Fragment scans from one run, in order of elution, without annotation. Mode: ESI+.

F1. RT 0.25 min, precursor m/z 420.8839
No., m/e, Int.
1, 306.976, 692
2, 306.765, 582
3, 191.076, 2413
4, 191.040, 9999
5, 82.945, 784
6, 80.948, 6054

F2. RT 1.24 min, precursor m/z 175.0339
No., m/e, Int.
1, 175.034, 3852
2, 166.029, 633
3, 158.961, 1390
4, 158.003, 4563
5, 153.956, 773
6, 151.937, 1540
7, 148.018, 919
8, 147.063, 612
9, 146.961, 2164
10, 146.060, 1598
11, 135.945, 3069
12, 134.003, 1036
13, 131.078, 498
14, 128.951, 8134
15, 126.955, 794
16, 125.961, 779
17, 125.002, 9999
18, 113.146, 525
19, 107.951, 597
20, 106.992, 7109
21, 100.112, 567
22, 97.008, 1808
23, 90.948, 852
24, 88.969, 1140
25, 78.998, 1399
26, 70.940, 501
27, 70.066, 591
28, 55.935, 1644

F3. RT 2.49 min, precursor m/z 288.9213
No., m/e, Int.
1, 222.879, 649
2, 221.754, 690
3, 220.934, 2237
4, 206.180, 657
5, 164.920, 1730
6, 153.000, 579
7, 116.037, 529
8, 90.977, 9999
9, 79.961, 574
10, 67.052, 537
11, 56.082, 490

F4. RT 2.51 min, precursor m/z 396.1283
No., m/e, Int.
1, 353.982, 436
2, 267.251, 470
3, 265.900, 435
4, 256.315, 428
5, 204.073, 1089
6, 203.070, 8061
7, 189.098, 428
8, 158.068, 1482
9, 157.065, 9999
10, 141.018, 1451
11, 122.087, 419
12, 119.060, 478
13, 113.023, 445
14, 98.004, 442
15, 90.977, 472
16, 80.948, 597

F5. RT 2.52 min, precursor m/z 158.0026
No., m/e, Int.
1, 153.956, 837
2, 146.961, 1711
3, 141.958, 530
4, 141.138, 400
5, 135.945, 2934
6, 131.974, 3596
7, 128.951, 5214
8, 125.961, 693
9, 125.002, 9999
10, 114.972, 636
11, 114.091, 404
12, 113.964, 8749
13, 111.968, 776
14, 107.951, 1169
15, 106.992, 8979
16, 98.097, 1210
17, 97.008, 4135
18, 90.977, 2832
19, 90.948, 1628
20, 88.969, 1122
21, 78.997, 2042
22, 72.938, 1418
23, 72.081, 1792
24, 70.066, 437
25, 55.935, 4113

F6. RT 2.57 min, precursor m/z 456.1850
No., m/e, Int.
1, 266.092, 436
2, 245.117, 1151
3, 225.090, 694
4, 202.094, 1105
5, 201.091, 9999
6, 188.078, 804
7, 187.075, 5644
8, 170.068, 571
9, 169.064, 4216
10, 141.018, 415

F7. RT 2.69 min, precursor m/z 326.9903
No., m/e, Int.
1, 326.990, 1452
2, 263.028, 710
3, 248.037, 1196
4, 247.034, 9999
5, 80.948, 987

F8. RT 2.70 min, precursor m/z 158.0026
No., m/e, Int.
1, 153.956, 564
2, 146.961, 1304
3, 141.958, 468
4, 141.139, 453
5, 135.945, 2331
6, 131.974, 2519
7, 130.008, 445
8, 128.951, 4438
9, 125.961, 535
10, 125.002, 9999
11, 113.964, 7021
12, 111.968, 462
13, 107.951, 986
14, 106.992, 7948
15, 98.097, 1285
16, 97.008, 4450
17, 90.977, 3608
18, 90.948, 1282
19, 88.969, 866
20, 78.998, 1274
21, 72.938, 1158
22, 72.081, 1764
23, 70.958, 507
24, 70.066, 644
25, 55.935, 3244

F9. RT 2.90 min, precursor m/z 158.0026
No., m/e, Int.
1, 153.956, 712
2, 149.985, 449
3, 146.961, 1395
4, 141.958, 485
5, 135.945, 1975
6, 131.974, 2920
7, 130.008, 433
8, 128.951, 5214
9, 125.961, 406
10, 125.002, 9999
11, 114.972, 721
12, 113.964, 6547
13, 111.968, 679
14, 107.951, 969
15, 106.992, 8398
16, 98.097, 1678
17, 97.008, 4172
18, 90.977, 4511
19, 90.948, 1117
20, 88.969, 616
21, 78.997, 1826
22, 72.938, 1531
23, 72.081, 2109
24, 70.958, 501
25, 70.066, 780
26, 55.935, 2146

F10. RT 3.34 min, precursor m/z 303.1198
No., m/e, Int.
1, 303.120, 5483
2, 295.732, 632
3, 263.739, 692
4, 259.823, 624
5, 258.960, 668
6, 190.059, 659
7, 172.978, 718
8, 147.029, 649
9, 114.973, 601
10, 90.977, 9999
11, 80.949, 905
12, 66.017, 658
13, 56.924, 603

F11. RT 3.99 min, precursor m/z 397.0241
No., m/e, Int.
1, 277.244, 401
2, 262.052, 2203
3, 261.049, 9999
4, 90.977, 818
5, 80.948, 1304

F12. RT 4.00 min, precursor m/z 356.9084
No., m/e, Int.
1, 288.921, 2702
2, 284.220, 560
3, 220.934, 6977
4, 113.910, 520
5, 104.992, 541
6, 99.090, 490
7, 96.922, 711
8, 90.977, 9999
9, 80.948, 1357
10, 64.064, 429
11, 58.045, 495
12, 54.903, 571

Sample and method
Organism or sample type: Homo sapiens
MS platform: Q Exactive
Material: blood plasma
Dataset: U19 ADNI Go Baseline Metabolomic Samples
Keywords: plasma
